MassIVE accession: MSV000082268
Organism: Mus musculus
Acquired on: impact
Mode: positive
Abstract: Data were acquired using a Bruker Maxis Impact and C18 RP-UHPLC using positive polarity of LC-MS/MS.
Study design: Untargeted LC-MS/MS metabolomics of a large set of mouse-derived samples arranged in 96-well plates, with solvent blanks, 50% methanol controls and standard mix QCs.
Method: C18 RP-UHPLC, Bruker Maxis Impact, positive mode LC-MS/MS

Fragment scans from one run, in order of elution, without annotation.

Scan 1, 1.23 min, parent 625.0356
**dominant (> 20 %)** 622.029
**intermediate (5–20 %)** 540.006; 623.032
**minor (≤ 5 %)** 331.952; 393.970; 413.976; 415.972; 455.986; 475.993; 477.989; 541.008; 558.016

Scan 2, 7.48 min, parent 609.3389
**dominant (> 20 %)** 609.340
**minor (≤ 5 %)** 609.227

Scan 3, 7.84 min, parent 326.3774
**dominant (> 20 %)** 186.221; 326.378

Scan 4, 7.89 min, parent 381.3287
**dominant (> 20 %)** 381.329
**intermediate (5–20 %)** 111.039; 113.016; 127.032; 129.047; 145.043; 347.292; 363.318

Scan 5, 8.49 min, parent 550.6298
**dominant (> 20 %)** 550.629
**minor (≤ 5 %)** 298.345

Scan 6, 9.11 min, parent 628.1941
**dominant (> 20 %)** 223.063; 285.010; 299.061; 355.069; 356.068; 371.104
**intermediate (5–20 %)** 224.065; 225.041; 266.997; 281.049; 341.017; 357.067; 359.029; 429.091

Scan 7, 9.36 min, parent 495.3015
**dominant (> 20 %)** 495.300
**intermediate (5–20 %)** 184.889

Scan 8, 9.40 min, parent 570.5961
**dominant (> 20 %)** 570.599
**minor (≤ 5 %)** 310.307; 312.315

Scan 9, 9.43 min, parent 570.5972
**dominant (> 20 %)** 570.597
**intermediate (5–20 %)** 283.277
**minor (≤ 5 %)** 184.885; 282.278; 311.315

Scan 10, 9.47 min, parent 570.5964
**dominant (> 20 %)** 570.596
**intermediate (5–20 %)** 283.282; 311.317
**minor (≤ 5 %)** 284.283; 312.315

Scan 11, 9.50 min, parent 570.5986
**dominant (> 20 %)** 570.600
**minor (≤ 5 %)** 282.278; 283.282; 311.313

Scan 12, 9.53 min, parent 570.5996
**dominant (> 20 %)** 570.597
**intermediate (5–20 %)** 312.317
**minor (≤ 5 %)** 283.278; 311.314

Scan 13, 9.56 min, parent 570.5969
**dominant (> 20 %)** 570.596
**minor (≤ 5 %)** 569.453

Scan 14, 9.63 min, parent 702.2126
**dominant (> 20 %)** 223.062; 285.007; 297.082; 299.061; 355.069; 356.068; 357.069; 359.027; 371.100; 429.088
**intermediate (5–20 %)** 266.998; 281.048; 341.018; 360.027

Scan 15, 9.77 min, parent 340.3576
**dominant (> 20 %)** 340.356
**minor (≤ 5 %)** 88.074

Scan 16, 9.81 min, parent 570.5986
**dominant (> 20 %)** 570.596
**minor (≤ 5 %)** 569.450

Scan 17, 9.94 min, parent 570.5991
**dominant (> 20 %)** 570.598
**minor (≤ 5 %)** 569.434

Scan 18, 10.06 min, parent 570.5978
**dominant (> 20 %)** 570.597
**minor (≤ 5 %)** 568.581

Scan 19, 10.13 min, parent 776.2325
**dominant (> 20 %)** 223.062; 281.050; 299.060; 355.070; 356.070; 359.029; 371.100
**intermediate (5–20 %)** 285.010; 341.016; 357.066; 360.032; 361.026; 372.098; 429.087

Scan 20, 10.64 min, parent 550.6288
**dominant (> 20 %)** 550.628
**minor (≤ 5 %)** 547.369; 548.350

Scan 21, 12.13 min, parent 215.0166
**dominant (> 20 %)** 148.975; 150.975; 158.971; 162.992; 164.990; 172.987; 174.985
**intermediate (5–20 %)** 62.931; 129.048; 160.969; 163.995; 193.003
**minor (≤ 5 %)** 149.978; 173.986
